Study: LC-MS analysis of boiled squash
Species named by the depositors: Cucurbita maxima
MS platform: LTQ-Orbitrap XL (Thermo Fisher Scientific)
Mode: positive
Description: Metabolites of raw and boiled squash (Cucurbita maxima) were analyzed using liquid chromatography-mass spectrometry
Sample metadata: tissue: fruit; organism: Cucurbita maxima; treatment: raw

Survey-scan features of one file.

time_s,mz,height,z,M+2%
2920,1073.559,1.1e5,-,-
2922,1072.222,1.3e5,3,-
2922,796.549,7.9e4,-,-
2923,1103.703,1.2e5,-,-
2926,565.404,2.1e5,1,10
2938,235.175,3.4e5,-,-
2938,1123.643,8.9e4,-,-
2944,224.186,1.4e5,-,-
2946,235.175,3.0e5,-,-
2946,102.128,1.9e5,-,-
2946,378.045,9.7e4,-,-
2946,376.030,8.0e4,-,-
2946,376.048,7.3e4,-,-
2951,235.169,1.2e5,-,-
2951,235.192,1.0e5,-,-
2955,352.246,9.3e4,1,-
2958,425.214,4.9e5,1,-
2958,403.232,1.1e5,1,-
2958,235.171,1.1e5,-,-
2963,550.628,9.3e4,-,-
2967,285.298,8.2e4,-,-
2969,146.980,7.3e5,-,-
2970,327.271,2.5e5,-,-
2972,378.046,8.7e4,-,-
2974,284.295,4.5e5,-,-
2977,235.168,8.5e4,-,-
2978,506.254,1.9e5,1,-
2978,489.227,1.9e5,1,-
2980,534.285,3.6e5,1,-
2986,235.175,2.3e5,-,-
2987,235.168,9.5e4,-,-
2993,352.246,9.6e4,-,-
2995,599.409,9.8e4,1,-
2996,235.175,2.5e5,-,-
3002,655.397,3.8e5,1,9
3002,615.404,7.6e4,-,-
3004,359.125,1.1e5,-,-
3004,399.065,9.7e4,1,51
3004,600.468,8.7e4,-,-
3004,337.143,8.4e4,-,-
